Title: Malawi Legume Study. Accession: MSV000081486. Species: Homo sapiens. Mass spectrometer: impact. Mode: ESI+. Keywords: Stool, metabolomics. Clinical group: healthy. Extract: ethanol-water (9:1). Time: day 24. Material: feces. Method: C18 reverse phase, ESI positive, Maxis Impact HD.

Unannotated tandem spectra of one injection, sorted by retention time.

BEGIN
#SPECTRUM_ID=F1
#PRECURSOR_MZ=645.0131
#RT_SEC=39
MZ | Relative intensity
136.0634 | 0.60
216.9071 | 0.51
234.9116 | 0.56
250.0896 | 0.51
319.9222 | 0.51
329.2478 | 0.51
357.0516 | 0.56
397.0100 | 0.51
405.9507 | 0.53
407.0498 | 0.60
411.2592 | 0.74
461.2023 | 0.67
473.6823 | 0.91
498.7980 | 0.53
516.9868 | 0.91
524.4277 | 0.58
549.4071 | 0.91
552.4979 | 0.53
593.4688 | 0.51
601.6542 | 0.51
636.1899 | 0.49
645.0092 | 1.00
END

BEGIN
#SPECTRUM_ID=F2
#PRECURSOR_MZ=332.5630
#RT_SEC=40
MZ | Relative intensity
81.0236 | 0.08
84.0665 | 0.08
85.0926 | 0.11
97.0276 | 0.20
116.0025 | 0.07
123.0543 | 1.00
124.0573 | 0.10
136.0632 | 0.65
149.0579 | 0.19
155.0312 | 0.08
184.8842 | 0.07
216.0312 | 0.07
219.0597 | 0.06
232.0796 | 0.06
237.0818 | 0.07
241.0356 | 0.07
257.1412 | 0.08
268.9650 | 0.06
276.9615 | 0.06
290.8572 | 0.08
304.1203 | 0.06
308.8906 | 0.06
END

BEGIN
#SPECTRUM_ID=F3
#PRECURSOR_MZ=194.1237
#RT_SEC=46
MZ | Relative intensity
85.1000 | 0.64
89.0576 | 0.64
97.9946 | 0.82
120.0246 | 0.55
135.0433 | 0.77
147.9571 | 0.41
151.9961 | 0.48
152.1021 | 0.86
160.0405 | 1.00
171.0558 | 0.43
171.9671 | 0.50
172.9279 | 0.52
177.0278 | 0.43
188.0266 | 0.55
END

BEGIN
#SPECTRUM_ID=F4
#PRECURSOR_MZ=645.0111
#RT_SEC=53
MZ | Relative intensity
82.0267 | 0.24
164.9905 | 0.32
243.0638 | 0.32
247.9193 | 0.36
315.8415 | 0.31
318.9488 | 0.27
337.3737 | 0.27
341.2137 | 0.24
355.2516 | 0.33
358.8134 | 0.27
467.1091 | 0.27
470.9273 | 0.51
524.8102 | 0.35
527.8995 | 0.35
531.9235 | 0.53
541.8736 | 0.33
546.4308 | 0.25
563.2732 | 0.28
622.0350 | 0.33
625.3130 | 0.35
637.4892 | 0.39
645.0117 | 1.00
END

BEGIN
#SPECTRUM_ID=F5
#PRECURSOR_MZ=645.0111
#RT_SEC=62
MZ | Relative intensity
226.9970 | 0.46
227.0145 | 0.54
288.0645 | 0.41
315.3186 | 0.39
335.9392 | 0.41
356.0480 | 0.43
424.8496 | 0.46
446.4852 | 0.45
446.9951 | 0.46
454.0762 | 0.38
467.9250 | 0.55
473.8412 | 0.45
475.4334 | 0.38
507.7224 | 0.38
508.8643 | 0.59
521.7818 | 0.48
525.4899 | 0.48
526.6345 | 0.50
558.5110 | 0.91
577.7914 | 0.39
597.9974 | 0.50
645.0064 | 1.00
END

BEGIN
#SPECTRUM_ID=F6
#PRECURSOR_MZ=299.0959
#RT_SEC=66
MZ | Relative intensity
95.0869 | 0.10
97.0244 | 0.08
109.0990 | 0.06
133.1000 | 0.06
136.0589 | 1.00
137.0609 | 0.10
137.1174 | 0.11
151.1489 | 0.11
163.0411 | 0.15
197.0285 | 0.07
219.0220 | 0.08
239.1503 | 0.05
240.0118 | 0.07
242.0163 | 0.07
251.0358 | 0.07
254.1985 | 0.06
258.9761 | 0.09
274.9127 | 0.07
297.2429 | 0.08
END

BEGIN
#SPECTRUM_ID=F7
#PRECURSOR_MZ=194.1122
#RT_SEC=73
MZ | Relative intensity
116.0707 | 0.23
127.1134 | 0.20
130.9999 | 0.31
135.0427 | 1.00
136.0432 | 0.30
141.9675 | 0.21
147.9807 | 0.28
153.0070 | 0.35
153.9516 | 0.25
164.9286 | 0.22
170.9403 | 0.28
170.9664 | 0.19
174.0282 | 0.41
182.0298 | 0.42
184.9668 | 0.26
192.0925 | 0.21
END

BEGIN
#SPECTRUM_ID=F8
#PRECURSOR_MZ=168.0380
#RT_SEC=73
MZ | Relative intensity
84.9589 | 1.00
100.0250 | 0.09
102.9702 | 0.06
109.0005 | 0.08
114.0335 | 0.08
126.0588 | 0.04
143.9953 | 0.34
162.0044 | 0.06
END

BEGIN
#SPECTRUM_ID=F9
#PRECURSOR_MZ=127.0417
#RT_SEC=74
MZ | Relative intensity
83.0734 | 0.04
84.9586 | 0.76
100.0733 | 0.05
102.9677 | 0.04
112.9717 | 0.05
120.9818 | 0.18
127.0380 | 1.00
END

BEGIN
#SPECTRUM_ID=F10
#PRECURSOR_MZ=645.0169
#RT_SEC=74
MZ | Relative intensity
222.9081 | 0.21
270.9632 | 0.25
335.8195 | 0.40
387.9438 | 0.23
395.2513 | 0.22
399.8470 | 0.20
430.8416 | 0.18
431.8556 | 0.20
434.3874 | 0.25
434.9188 | 0.22
437.1573 | 0.21
445.1897 | 0.25
463.2079 | 0.22
468.1447 | 0.32
474.0414 | 0.32
474.4388 | 0.16
479.2008 | 0.22
498.9263 | 0.19
512.8071 | 0.20
523.1719 | 0.35
530.1936 | 0.18
645.0184 | 1.00
END

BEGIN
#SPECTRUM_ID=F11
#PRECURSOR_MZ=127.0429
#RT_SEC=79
MZ | Relative intensity
84.9578 | 1.00
102.9675 | 0.38
108.0468 | 0.14
109.0668 | 0.12
116.9329 | 0.11
120.9624 | 0.15
END

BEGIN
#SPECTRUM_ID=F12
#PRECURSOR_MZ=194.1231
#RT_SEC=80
MZ | Relative intensity
107.9562 | 1.00
132.9573 | 0.63
136.0461 | 0.59
142.9781 | 0.78
150.0313 | 0.67
169.9454 | 0.93
170.9816 | 0.85
173.2212 | 0.67
177.0143 | 0.85
END
